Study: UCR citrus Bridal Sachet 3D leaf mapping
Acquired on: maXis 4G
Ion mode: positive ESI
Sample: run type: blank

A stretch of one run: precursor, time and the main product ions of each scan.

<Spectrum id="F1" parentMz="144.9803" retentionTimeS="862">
<peak_list>
<ion mz="121.9643" intensity="100"/>
<ion mz="123.9630" intensity="9"/>
<ion mz="131.9600" intensity="20"/>
<ion mz="144.9802" intensity="52"/>
</peak_list>
</Spectrum>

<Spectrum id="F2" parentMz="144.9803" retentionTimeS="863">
<peak_list>
<ion mz="121.9644" intensity="100"/>
<ion mz="123.9631" intensity="16"/>
<ion mz="131.9608" intensity="22"/>
<ion mz="144.9799" intensity="46"/>
</peak_list>
</Spectrum>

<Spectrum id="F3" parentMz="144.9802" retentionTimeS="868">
<peak_list>
<ion mz="121.9647" intensity="100"/>
<ion mz="122.9678" intensity="3"/>
<ion mz="123.9631" intensity="9"/>
<ion mz="131.9596" intensity="15"/>
<ion mz="144.9805" intensity="41"/>
</peak_list>
</Spectrum>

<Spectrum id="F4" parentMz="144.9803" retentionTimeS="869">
<peak_list>
<ion mz="121.9643" intensity="100"/>
<ion mz="122.9665" intensity="3"/>
<ion mz="123.9624" intensity="15"/>
<ion mz="131.9621" intensity="8"/>
<ion mz="133.9576" intensity="3"/>
<ion mz="144.9804" intensity="53"/>
</peak_list>
</Spectrum>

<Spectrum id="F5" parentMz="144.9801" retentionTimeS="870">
<peak_list>
<ion mz="121.9643" intensity="100"/>
<ion mz="123.9618" intensity="11"/>
<ion mz="131.9593" intensity="17"/>
<ion mz="133.9572" intensity="2"/>
<ion mz="144.9804" intensity="39"/>
</peak_list>
</Spectrum>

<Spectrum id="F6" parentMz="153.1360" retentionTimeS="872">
<peak_list>
<ion mz="95.0821" intensity="7"/>
<ion mz="108.0556" intensity="11"/>
<ion mz="112.0940" intensity="5"/>
<ion mz="113.9624" intensity="7"/>
<ion mz="153.1370" intensity="100"/>
</peak_list>
</Spectrum>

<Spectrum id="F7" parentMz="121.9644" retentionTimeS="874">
<peak_list>
<ion mz="82.0505" intensity="2"/>
<ion mz="121.9646" intensity="100"/>
</peak_list>
</Spectrum>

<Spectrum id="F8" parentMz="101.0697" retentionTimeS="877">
<peak_list>
<ion mz="83.0841" intensity="8"/>
<ion mz="98.0101" intensity="7"/>
<ion mz="101.0704" intensity="100"/>
</peak_list>
</Spectrum>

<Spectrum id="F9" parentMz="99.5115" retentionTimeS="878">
<peak_list>
<ion mz="78.9991" intensity="8"/>
<ion mz="88.0027" intensity="41"/>
<ion mz="89.0019" intensity="19"/>
<ion mz="97.0079" intensity="100"/>
<ion mz="98.0057" intensity="29"/>
</peak_list>
</Spectrum>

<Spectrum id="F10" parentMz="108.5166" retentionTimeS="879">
<peak_list>
<ion mz="75.9441" intensity="6"/>
<ion mz="79.9402" intensity="8"/>
<ion mz="88.9797" intensity="11"/>
<ion mz="89.0900" intensity="13"/>
<ion mz="97.0074" intensity="20"/>
<ion mz="98.0129" intensity="100"/>
<ion mz="100.0132" intensity="23"/>
<ion mz="105.0147" intensity="10"/>
</peak_list>
</Spectrum>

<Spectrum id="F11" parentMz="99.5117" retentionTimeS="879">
<peak_list>
<ion mz="75.9259" intensity="4"/>
<ion mz="78.9981" intensity="11"/>
<ion mz="88.0039" intensity="67"/>
<ion mz="89.0025" intensity="13"/>
<ion mz="92.9454" intensity="3"/>
<ion mz="97.0087" intensity="100"/>
<ion mz="98.0072" intensity="27"/>
</peak_list>
</Spectrum>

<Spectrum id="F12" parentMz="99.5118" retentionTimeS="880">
<peak_list>
<ion mz="82.0443" intensity="10"/>
<ion mz="87.0050" intensity="8"/>
<ion mz="88.0043" intensity="45"/>
<ion mz="88.9896" intensity="3"/>
<ion mz="91.9419" intensity="5"/>
<ion mz="92.0126" intensity="3"/>
<ion mz="97.0086" intensity="100"/>
<ion mz="98.0065" intensity="29"/>
</peak_list>
</Spectrum>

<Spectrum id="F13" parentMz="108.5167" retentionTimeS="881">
<peak_list>
<ion mz="82.9290" intensity="14"/>
<ion mz="85.0523" intensity="9"/>
<ion mz="86.0100" intensity="18"/>
<ion mz="87.0041" intensity="100"/>
<ion mz="88.0054" intensity="18"/>
<ion mz="89.0025" intensity="16"/>
<ion mz="89.9197" intensity="19"/>
<ion mz="90.9476" intensity="22"/>
<ion mz="96.0096" intensity="51"/>
<ion mz="97.0116" intensity="52"/>
<ion mz="98.0125" intensity="65"/>
<ion mz="99.0099" intensity="21"/>
<ion mz="99.9480" intensity="16"/>
</peak_list>
</Spectrum>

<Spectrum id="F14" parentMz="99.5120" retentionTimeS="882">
<peak_list>
<ion mz="79.9955" intensity="13"/>
<ion mz="87.0041" intensity="100"/>
<ion mz="88.0036" intensity="87"/>
<ion mz="88.9990" intensity="28"/>
<ion mz="92.9533" intensity="18"/>
<ion mz="96.0064" intensity="18"/>
<ion mz="97.0081" intensity="99"/>
<ion mz="97.0328" intensity="24"/>
<ion mz="98.0084" intensity="15"/>
</peak_list>
</Spectrum>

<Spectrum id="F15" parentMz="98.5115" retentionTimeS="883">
<peak_list>
<ion mz="78.0004" intensity="7"/>
<ion mz="86.0068" intensity="10"/>
<ion mz="87.0038" intensity="100"/>
<ion mz="88.0046" intensity="22"/>
<ion mz="88.0232" intensity="9"/>
<ion mz="89.9339" intensity="5"/>
<ion mz="90.9396" intensity="5"/>
<ion mz="96.0084" intensity="35"/>
<ion mz="97.0085" intensity="78"/>
</peak_list>
</Spectrum>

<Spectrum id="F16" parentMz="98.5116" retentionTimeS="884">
<peak_list>
<ion mz="77.9973" intensity="4"/>
<ion mz="86.0042" intensity="5"/>
<ion mz="87.0040" intensity="100"/>
<ion mz="88.0037" intensity="8"/>
<ion mz="90.9468" intensity="3"/>
<ion mz="92.8831" intensity="4"/>
<ion mz="92.9499" intensity="3"/>
<ion mz="96.0098" intensity="30"/>
<ion mz="97.0099" intensity="13"/>
</peak_list>
</Spectrum>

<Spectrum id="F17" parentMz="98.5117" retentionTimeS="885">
<peak_list>
<ion mz="78.0007" intensity="6"/>
<ion mz="82.9959" intensity="4"/>
<ion mz="86.0068" intensity="13"/>
<ion mz="87.0034" intensity="61"/>
<ion mz="89.9352" intensity="4"/>
<ion mz="90.9455" intensity="12"/>
<ion mz="92.9480" intensity="5"/>
<ion mz="94.1043" intensity="3"/>
<ion mz="95.0117" intensity="18"/>
<ion mz="96.0089" intensity="100"/>
<ion mz="97.0094" intensity="9"/>
</peak_list>
</Spectrum>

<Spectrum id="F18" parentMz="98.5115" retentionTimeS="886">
<peak_list>
<ion mz="77.9977" intensity="9"/>
<ion mz="78.9982" intensity="8"/>
<ion mz="86.0061" intensity="14"/>
<ion mz="87.0046" intensity="99"/>
<ion mz="88.0052" intensity="5"/>
<ion mz="90.9480" intensity="10"/>
<ion mz="96.0084" intensity="100"/>
<ion mz="97.0093" intensity="11"/>
</peak_list>
</Spectrum>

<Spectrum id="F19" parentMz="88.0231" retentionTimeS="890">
<peak_list>
<ion mz="77.9980" intensity="100"/>
<ion mz="86.0053" intensity="55"/>
</peak_list>
</Spectrum>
